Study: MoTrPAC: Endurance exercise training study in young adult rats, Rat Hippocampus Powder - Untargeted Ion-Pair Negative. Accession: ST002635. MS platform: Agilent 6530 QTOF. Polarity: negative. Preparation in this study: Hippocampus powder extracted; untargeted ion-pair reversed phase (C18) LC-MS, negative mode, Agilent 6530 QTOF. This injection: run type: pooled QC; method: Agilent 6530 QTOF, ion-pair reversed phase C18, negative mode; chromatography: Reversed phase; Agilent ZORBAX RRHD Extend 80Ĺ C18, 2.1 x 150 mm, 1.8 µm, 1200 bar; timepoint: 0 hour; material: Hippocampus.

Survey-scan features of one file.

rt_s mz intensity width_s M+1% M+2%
344 611.919 7.0e2 8 - -
344 556.977 6.9e2 5 - -
344 115.921 6.4e2 10 - -
344 159.940 5.9e2 14 - -
346 142.991 1.1e3 35 - -
346 607.903 5.5e2 5 - -
347 762.899 6.0e2 6 - -
348 99.926 8.9e2 8 - -
349 422.931 7.0e2 8 - -
353 191.020 2.3e3 4 - -
353 1122.957 2.1e3 3 - -
353 209.030 1.5e3 7 - -
353 1130.032 1.5e3 7 - -
354 59.014 1.7e3 5 - -
356 632.204 1.9e3 5 35 -
357 1017.963 1.4e3 4 - -
358 730.180 1.6e3 4 - -
358 759.723 1.0e3 4 - -
358 680.046 9.7e2 4 39 -
359 582.068 2.1e3 6 - -
359 176.937 1.9e3 5 - -
359 196.895 1.7e3 6 - -
359 390.901 1.4e3 5 - -
359 526.823 9.8e2 7 - -
359 624.800 9.7e2 5 - -
359 412.882 6.2e2 7 - -
359 913.942 5.7e2 4 - -
360 800.003 2.0e3 5 - -
360 630.819 1.5e3 9 - -
360 842.737 1.5e3 5 - -
360 836.095 1.4e3 3 - -
360 314.905 1.3e3 6 - -
360 962.694 1.2e3 4 - -
360 882.693 9.7e2 4 - -
360 702.027 8.8e2 5 - -
361 532.841 1.7e3 5 - -
361 864.719 1.7e3 5 - -
361 750.774 1.6e3 4 - -
361 646.782 1.4e3 7 - -
361 611.147 1.3e3 9 - -
361 652.801 1.0e3 8 - -
361 848.751 8.6e2 7 - -
361 434.864 8.5e2 7 - -
361 956.678 6.1e2 5 - -
362 153.868 1.2e3 4 - -
362 137.892 9.0e2 10 - -
362 766.742 8.2e2 7 - -
363 456.012 1.6e3 8 46 48
365 132.900 1.3e3 17 - -
366 99.926 8.7e2 12 - -
368 958.972 1.1e3 25 - -
368 155.865 7.8e2 16 - -
370 611.142 1.0e3 4 - -
371 399.949 6.2e2 8 - -
380 195.811 6.4e2 4 - -
386 406.317 1.2e3 10 - -
388 553.043 7.4e2 9 - -
388 346.991 6.2e2 10 - -
388 661.053 5.6e2 4 - -
388 437.020 5.5e2 9 - -
389 425.066 1.4e3 11 - -
389 459.002 1.4e3 10 - -
389 537.078 1.2e3 9 - -
389 655.040 7.8e2 6 - -
389 534.070 7.6e2 9 - -
389 607.042 5.5e2 8 - -
390 643.077 9.7e2 7 - -
390 523.033 7.8e2 11 - -
390 395.054 7.0e2 8 - -
390 539.010 6.3e2 7 - -
391 501.053 1.4e3 10 - -
391 549.037 1.1e3 7 - -
391 613.064 1.0e3 14 - -
391 565.010 1.0e3 5 - -
391 637.057 9.6e2 7 - -
391 389.037 8.8e2 12 - -
391 477.057 8.6e2 6 - -
391 453.036 6.4e2 6 - -
392 507.069 8.2e2 13 - -
392 482.978 6.4e2 13 - -
392 560.985 5.9e2 14 - -
393 441.030 8.7e2 11 - -
393 583.054 8.2e2 14 - -
393 115.921 6.2e2 12 - -
394 543.037 6.1e2 7 - -
394 503.096 5.8e2 4 - -
395 99.926 9.0e2 21 - -
395 473.086 7.9e2 9 - -
395 555.087 7.0e2 7 - -
395 526.961 6.0e2 8 - -
396 443.075 1.6e3 9 - -
396 203.083 1.2e3 8 - -
396 420.966 6.7e2 8 - -
397 146.983 2.2e3 8 - -
397 528.989 8.4e2 22 - -
397 535.010 8.0e2 11 - -
397 505.138 7.4e2 7 - -
397 589.140 6.6e2 4 - -
398 525.082 1.4e3 8 - -
398 445.067 9.3e2 5 - -
398 117.929 7.1e2 19 - -
399 567.065 1.4e3 5 - -
399 662.994 8.2e2 11 - -
399 598.954 8.0e2 5 - -
399 680.958 7.9e2 8 - -
399 1039.943 5.8e2 12 - -
399 1062.014 5.7e2 16 - -
400 1051.947 2.1e3 26 - -
400 982.017 9.0e2 35 - -
400 572.988 5.9e2 8 - -
400 750.979 5.6e2 13 - -
401 587.010 9.6e2 14 - -
401 94.925 6.6e2 10 - -
401 604.975 6.4e2 4 - -
401 361.073 6.4e2 6 - -
401 216.854 5.8e2 16 - -
403 432.981 1.1e3 6 - -
403 495.048 8.6e2 10 - -
403 516.956 7.8e2 12 - -
403 577.048 5.8e2 5 - -
404 270.931 2.0e3 5 - -
404 1037.932 1.9e3 24 - -
404 494.045 1.3e3 9 - -
404 472.064 1.3e3 8 - -
404 350.978 8.0e2 5 - -
404 700.938 7.5e2 9 - -
404 472.935 6.7e2 8 - -
404 556.964 6.3e2 11 - -
405 514.983 2.1e3 8 - -
405 537.015 1.7e3 5 - -
405 596.990 1.7e3 7 - -
405 956.973 1.1e3 7 - -
405 365.003 1.0e3 6 - -
405 678.982 9.4e2 9 - -
405 616.954 7.7e2 8 - -
405 574.966 7.2e2 15 - -
405 730.956 6.1e2 8 - -
406 438.998 9.5e2 10 - -
406 484.960 8.6e2 9 - -
406 483.024 7.5e2 11 - -
406 620.941 6.5e2 7 - -
406 540.980 5.7e2 7 - -
406 604.971 5.5e2 10 - -
407 559.000 1.7e3 10 - -
407 520.995 8.4e2 7 - -
407 477.005 7.5e2 10 - -
407 491.031 6.6e2 5 - -
408 103.040 1.8e3 8 - -
408 549.026 1.1e3 7 - -
408 638.973 9.3e2 15 - -
409 543.010 9.9e2 8 - -
409 1038.931 9.3e2 8 - -
409 511.046 9.3e2 5 - -
409 346.296 7.7e2 24 - -
409 524.979 6.6e2 7 - -
409 685.030 6.3e2 6 - -
410 467.025 1.0e3 13 - -
412 999.920 2.3e3 6 - -
412 1001.920 1.9e3 7 34 -
412 78.919 1.7e3 5 - -
412 607.131 9.7e2 9 - -
412 568.040 9.1e2 16 - -
412 300.048 8.2e2 9 - -
413 80.917 2.0e3 4 - -
414 166.019 2.1e3 5 - -
414 635.140 8.3e2 6 - -
414 432.043 5.8e2 5 - -
414 500.965 5.5e2 15 - -
415 516.953 1.1e3 7 - -
415 163.897 1.0e3 7 - -
415 306.077 9.1e2 8 - -
415 644.024 8.0e2 6 - -
415 464.989 6.5e2 17 - -
416 486.043 9.6e2 11 - -
417 601.108 6.7e2 9 - -
419 558.946 1.0e3 9 - -
419 469.026 6.3e2 7 - -
420 524.965 7.0e2 6 - -
421 616.922 7.2e2 7 - -
421 674.945 6.8e2 23 - -
421 518.951 6.7e2 10 - -
423 662.990 1.1e3 42 - -
423 646.964 6.7e2 10 - -
424 340.994 8.0e2 20 - -
424 698.941 8.0e2 16 - -
424 545.011 7.7e2 25 - -
424 346.295 6.8e2 7 - -
424 664.957 6.7e2 15 - -
424 582.959 6.3e2 11 - -
424 762.958 5.6e2 6 - -
425 658.947 1.1e3 11 - -
425 682.945 8.4e2 27 - -
425 788.955 7.7e2 14 - -
425 662.905 6.2e2 8 - -
425 299.006 6.1e2 8 - -
425 574.967 6.0e2 16 - -
425 538.998 5.6e2 20 - -
426 522.969 1.5e3 32 - -
426 624.947 6.6e2 11 - -
427 604.974 1.6e3 13 - -
